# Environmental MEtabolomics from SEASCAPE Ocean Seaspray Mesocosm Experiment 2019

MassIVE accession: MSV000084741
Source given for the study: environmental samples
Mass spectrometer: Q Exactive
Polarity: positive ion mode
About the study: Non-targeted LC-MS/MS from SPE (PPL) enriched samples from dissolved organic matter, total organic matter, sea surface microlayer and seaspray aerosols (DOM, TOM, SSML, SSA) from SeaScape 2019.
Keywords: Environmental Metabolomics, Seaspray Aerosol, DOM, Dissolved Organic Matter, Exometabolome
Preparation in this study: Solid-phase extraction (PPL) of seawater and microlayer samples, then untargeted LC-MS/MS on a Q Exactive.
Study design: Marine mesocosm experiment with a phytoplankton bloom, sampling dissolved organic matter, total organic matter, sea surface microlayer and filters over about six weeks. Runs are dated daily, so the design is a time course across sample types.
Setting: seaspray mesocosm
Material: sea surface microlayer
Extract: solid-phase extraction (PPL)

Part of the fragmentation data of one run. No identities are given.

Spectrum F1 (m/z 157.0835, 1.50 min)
**large (over 20%)** 157.0837
**medium (5 to 20%)** 126.9541 / 133.9488 / 142.0769 / 144.9646
**small (up to 5%)** 68.0802 / 82.8977 / 96.8927 / 97.0276 / 99.0065 / 111.0432 / 113.0221 / 120.9782 / 123.1063 / 128.0605 / 129.0686 / 133.9738 / 139.0379 / 143.1827 / 148.0489 / 151.9593

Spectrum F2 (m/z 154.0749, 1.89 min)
**large (over 20%)** 105.0380 / 114.0434 / 154.0748
**medium (5 to 20%)** 96.0325 / 125.0539 / 126.0910 / 133.0168 / 134.0590 / 151.0275
**small (up to 5%)** 56.9646 / 57.0086 / 59.0488 / 112.0749 / 123.0480 / 126.0614 / 128.0541 / 133.0503 / 135.0662 / 136.0380 / 136.0748 / 137.0582 / 149.0113

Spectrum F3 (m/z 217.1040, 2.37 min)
**large (over 20%)** 217.1044
**medium (5 to 20%)** 189.0658
**small (up to 5%)** 54.9936 / 77.8700 / 81.0727 / 136.8983 / 143.0839 / 147.0797 / 157.0996 / 161.0580 / 161.0944 / 163.0376 / 171.0782 / 171.1156 / 175.0733 / 175.8015 / 189.0887 / 199.0733 / 199.1097 / 215.0988

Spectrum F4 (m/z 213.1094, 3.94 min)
**large (over 20%)** 213.1076
**small (up to 5%)** 57.9769 / 92.0851 / 94.0647 / 95.0682 / 100.1272 / 105.9567 / 119.0599 / 120.0636 / 129.0693 / 153.0540 / 157.1006 / 185.0589 / 185.0953 / 185.1315 / 185.9962 / 195.0787 / 196.0939

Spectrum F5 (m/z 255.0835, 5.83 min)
**large (over 20%)** 255.0811
**medium (5 to 20%)** 53.9564 / 73.9938 / 86.9058 / 94.0312 / 102.0002 / 121.1007 / 159.0799 / 181.1001 / 191.1055 / 209.0977 / 209.1317 / 213.0909 / 213.1267 / 217.8139 / 227.1077 / 227.1426 / 237.0913 / 237.1274

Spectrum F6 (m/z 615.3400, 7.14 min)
**large (over 20%)** 615.3450
**medium (5 to 20%)** 614.3424

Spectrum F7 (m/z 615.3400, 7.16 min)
**large (over 20%)** 615.3449
**medium (5 to 20%)** 614.3427

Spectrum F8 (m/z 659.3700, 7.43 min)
**large (over 20%)** 659.3710
**small (up to 5%)** 75.9757 / 132.0409 / 148.8895 / 174.2227 / 174.9989 / 186.9209 / 234.0052 / 286.2937 / 398.4439 / 399.4411

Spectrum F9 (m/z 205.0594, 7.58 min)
**large (over 20%)** 159.1171 / 205.0624
**medium (5 to 20%)** 117.0694 / 121.0639 / 128.9498 / 131.0848 / 145.0632 / 145.1010 / 146.9606 / 147.0795 / 159.0800 / 163.0742 / 163.1117 / 176.9698 / 177.0895 / 177.1263 / 187.0742 / 187.1112

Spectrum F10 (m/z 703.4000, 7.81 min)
**large (over 20%)** 703.3962
**small (up to 5%)** 80.0926 / 113.0553 / 144.1611 / 321.7493 / 322.2191 / 342.0334 / 457.2831 / 504.2391

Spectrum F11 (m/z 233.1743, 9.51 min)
**large (over 20%)** 50.9410 / 75.9702 / 114.0872 / 143.0850 / 145.1018 / 159.1164 / 173.0957 / 173.1324 / 175.1116 / 187.0752 / 187.1111 / 187.1475 / 189.1281 / 191.1061 / 205.1212 / 215.1065 / 221.9231

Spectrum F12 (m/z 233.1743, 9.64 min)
**large (over 20%)** 51.0174 / 54.0307 / 67.0598 / 104.0717 / 104.9182 / 126.1389 / 145.1003 / 148.8175 / 149.0953 / 159.1153 / 163.1103 / 173.0944 / 173.1315 / 175.1102 / 177.1256 / 187.1097 / 205.1004 / 205.1195 / 215.1043 / 215.1405 / 217.0063 / 217.0243

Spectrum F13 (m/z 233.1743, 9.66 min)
**large (over 20%)** 51.0407 / 54.0336 / 130.9573 / 131.0837 / 145.0998 / 159.0786 / 159.1157 / 173.0945 / 173.1305 / 175.0737 / 177.0893 / 187.1100 / 187.1463 / 191.1050 / 191.1405 / 192.0566 / 205.1213 / 207.0543 / 215.1062 / 215.1417 / 218.0723 / 218.1078

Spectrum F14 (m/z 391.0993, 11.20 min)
**large (over 20%)** 149.0230 / 391.0984
**medium (5 to 20%)** 123.0504 / 333.0929
**small (up to 5%)** 79.0196 / 82.9817 / 89.9133 / 107.0179 / 253.1196 / 280.7374 / 340.8786 / 373.2006

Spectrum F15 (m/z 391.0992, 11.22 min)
**large (over 20%)** 149.0228 / 391.0988
**medium (5 to 20%)** 158.9765 / 291.0467 / 373.1944
**small (up to 5%)** 73.0877 / 83.0478 / 107.0850 / 152.0809 / 174.8769 / 197.1309 / 247.0765 / 265.0239 / 311.2167 / 333.0950 / 358.1291 / 366.7373

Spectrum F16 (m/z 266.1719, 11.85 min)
**large (over 20%)** 266.1719
**small (up to 5%)** 96.9010

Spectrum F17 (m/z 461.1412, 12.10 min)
**large (over 20%)** 363.1405 / 389.2491 / 461.1357
**medium (5 to 20%)** 193.0486 / 217.0853 / 255.0850 / 323.1476 / 345.1291 / 363.0704
**small (up to 5%)** 66.0310 / 85.9235 / 88.9059 / 135.8230 / 149.0222 / 169.9560 / 251.0163 / 271.1507 / 277.0652 / 291.0483 / 363.1779 / 375.0668 / 388.2351

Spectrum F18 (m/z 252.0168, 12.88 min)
**large (over 20%)** 229.0009 / 247.0110
**medium (5 to 20%)** 50.0360 / 66.8869 / 67.0730 / 69.8907 / 81.9790 / 93.9047 / 129.1706 / 136.9628 / 148.1539

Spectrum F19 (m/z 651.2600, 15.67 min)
**large (over 20%)** 336.1196 / 337.1230 / 338.1258
**small (up to 5%)** 79.0014 / 111.1346 / 121.8313 / 163.1904 / 198.7701 / 224.0654 / 264.2350 / 525.1977

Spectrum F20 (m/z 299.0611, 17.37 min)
**large (over 20%)** 88.9339 / 124.0487 / 133.0647 / 149.8125 / 159.1150 / 285.0266 / 297.3718
**medium (5 to 20%)** 116.8632 / 281.2485

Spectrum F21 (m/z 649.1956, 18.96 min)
**large (over 20%)** 429.2803 / 487.3232
**medium (5 to 20%)** 139.0718 / 155.0670 / 213.1080 / 271.1502 / 371.2402 / 387.2339 / 485.3063 / 649.1889
**small (up to 5%)** 127.1212 / 173.0576 / 192.2158 / 233.0029 / 281.2443 / 289.3434 / 353.8562 / 449.2905 / 471.1974 / 479.7431 / 557.1946 / 640.0610

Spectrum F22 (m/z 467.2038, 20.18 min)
**large (over 20%)** 198.9643 / 242.9539 / 311.0893 / 355.0790 / 467.2036
**small (up to 5%)** 54.9365 / 56.9644 / 62.9812 / 65.8873 / 70.9727 / 93.0074 / 98.9914 / 117.9421 / 125.1221 / 146.9837 / 216.9755 / 220.1788 / 224.9427 / 229.8399 / 404.8391

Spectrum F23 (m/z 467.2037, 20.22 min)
**large (over 20%)** 198.9642 / 242.9540 / 311.0892 / 355.0787 / 467.2034
**small (up to 5%)** 51.8960 / 62.9812 / 67.0471 / 74.0076 / 75.0113 / 80.0157 / 101.9135 / 113.0553 / 123.0269 / 123.1080 / 130.9325 / 186.0940 / 208.9606 / 224.9431 / 334.2502 / 400.7435

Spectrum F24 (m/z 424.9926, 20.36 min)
**large (over 20%)** 424.9927
**medium (5 to 20%)** 247.1463 / 250.1333 / 409.9675
**small (up to 5%)** 51.0054 / 60.0009 / 71.0494 / 79.9593 / 95.1038 / 224.9904 / 382.7132 / 417.3865

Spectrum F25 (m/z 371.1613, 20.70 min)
**large (over 20%)** 371.1621
**small (up to 5%)** 56.0261 / 69.9677 / 81.1150 / 95.9727 / 142.8866 / 162.9626 / 171.1279 / 197.2247 / 264.8547 / 364.0290

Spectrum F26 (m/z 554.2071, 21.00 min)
**large (over 20%)** 198.9937 / 238.9883 / 265.1219
**medium (5 to 20%)** 158.0715 / 170.1572 / 194.1082 / 212.9727 / 220.1227 / 220.9789 / 221.8378 / 237.1265 / 275.0243 / 301.0416 / 360.8370 / 449.1272
**small (up to 5%)** 111.0217 / 136.0691 / 360.8856 / 418.6816 / 451.6532 / 477.1173 / 485.9669

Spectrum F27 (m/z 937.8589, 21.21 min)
**large (over 20%)** 213.0062 / 214.9853 / 229.0009 / 232.9959 / 247.0117
**medium (5 to 20%)** 197.0112 / 198.9903 / 230.9798 / 231.0167 / 248.9910
**small (up to 5%)** 99.8630 / 163.8868 / 169.0340 / 215.9926 / 217.0011 / 223.0256 / 250.9715 / 252.0155 / 257.2097 / 394.0302 / 606.3435 / 718.3106

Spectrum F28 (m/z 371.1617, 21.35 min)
**large (over 20%)** 371.1624
**medium (5 to 20%)** 89.0588
**small (up to 5%)** 78.8802 / 79.0370 / 112.1256 / 133.0854 / 193.0478 / 261.8755 / 305.0237 / 347.8510 / 367.7570

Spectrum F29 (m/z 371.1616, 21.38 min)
**large (over 20%)** 371.1620
**small (up to 5%)** 57.8926 / 59.0054 / 104.9162 / 104.9229 / 133.0854 / 208.9557 / 287.9886 / 343.1774 / 359.9981

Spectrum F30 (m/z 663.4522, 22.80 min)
**large (over 20%)** 383.1403 / 439.2028 / 495.2653
**medium (5 to 20%)** 551.3265
**small (up to 5%)** 147.1165 / 251.0470 / 307.1094 / 327.0775 / 363.1730 / 440.2064 / 496.2675

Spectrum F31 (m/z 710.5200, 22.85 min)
**large (over 20%)** 440.2058 / 441.2081 / 496.2677 / 497.2713 / 553.3314
**medium (5 to 20%)** 384.1429 / 439.2012 / 495.2627 / 552.3272 / 609.3929
**small (up to 5%)** 98.0210 / 115.0001 / 117.0893 / 128.9525 / 174.8045 / 175.9516 / 283.2222 / 318.8722 / 320.8377 / 350.1230 / 364.7326 / 692.2670

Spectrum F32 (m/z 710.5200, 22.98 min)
**large (over 20%)** 440.2058 / 441.2093 / 496.2676 / 497.2711 / 553.3337
**medium (5 to 20%)** 384.1410 / 385.1424 / 439.2021 / 495.2638 / 552.3259
**small (up to 5%)** 53.9384 / 77.0150 / 86.0199 / 123.9935 / 180.9961 / 344.8773 / 409.2157 / 438.8477 / 496.2133 / 530.6014 / 608.3729 / 638.5870

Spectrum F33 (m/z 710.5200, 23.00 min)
**large (over 20%)** 440.2060 / 441.2070 / 496.2669 / 497.2715 / 553.3335
**medium (5 to 20%)** 384.1431 / 439.2018 / 495.2675 / 552.3299
**small (up to 5%)** 66.9301 / 66.9726 / 68.0523 / 77.9396 / 111.0128 / 150.0007 / 278.1605 / 294.9871 / 383.1362

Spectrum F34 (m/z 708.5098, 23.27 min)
**large (over 20%)** 439.2023 / 495.2643 / 551.3265
**medium (5 to 20%)** 383.1385
**small (up to 5%)** 56.0472 / 59.9017 / 61.9206 / 67.9449 / 71.0926 / 78.9660 / 142.8913 / 161.0532 / 170.8770 / 193.8972 / 202.1012 / 216.7866 / 260.9963 / 334.2343 / 594.2230 / 645.3426

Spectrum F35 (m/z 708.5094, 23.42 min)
**large (over 20%)** 439.2033 / 495.2648
**medium (5 to 20%)** 551.3257
**small (up to 5%)** 103.9510 / 119.1180 / 135.0491 / 186.1279 / 325.1433 / 370.8006 / 558.9374

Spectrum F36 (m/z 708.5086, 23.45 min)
**large (over 20%)** 439.2044 / 495.2640
**medium (5 to 20%)** 56.0332 / 60.9243 / 99.1112 / 138.9145 / 162.9232 / 208.8311 / 278.3392 / 305.7225 / 307.2630 / 383.1372 / 426.5045 / 551.3246 / 595.8287
**small (up to 5%)** 59.8861 / 369.1824

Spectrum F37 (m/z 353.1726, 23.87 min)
**large (over 20%)** 142.9383
**medium (5 to 20%)** 56.0401 / 311.7289 / 353.1731

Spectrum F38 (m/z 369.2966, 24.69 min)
**large (over 20%)** 369.2968
**medium (5 to 20%)** 142.9374 / 311.1229 / 324.3233
**small (up to 5%)** 63.9785 / 67.0880 / 76.9366 / 76.9901 / 80.9473 / 103.9359 / 106.0612 / 140.0387 / 175.9982 / 188.8264 / 209.9432 / 250.0756 / 286.9725 / 316.1446 / 332.3293

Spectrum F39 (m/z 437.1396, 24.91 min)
**large (over 20%)** 191.0359 / 205.0515 / 207.0309 / 219.0672 / 232.0751 / 233.0826 / 246.0905 / 247.0983 / 273.1158 / 274.1228 / 334.1667 / 414.1248 / 432.1336
**medium (5 to 20%)** 116.9714 / 217.0514 / 218.0591 / 231.0697 / 249.0781 / 311.1509 / 357.1799 / 409.1177 / 437.1372

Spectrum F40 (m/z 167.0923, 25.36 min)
**large (over 20%)** 122.0707 / 125.0817 / 139.0974 / 167.0940
**medium (5 to 20%)** 79.0534 / 81.0439 / 107.0849 / 140.0811 / 149.0225 / 149.0951 / 150.0651
**small (up to 5%)** 63.0050 / 79.8872 / 102.9476 / 109.9662 / 121.0645 / 123.0430
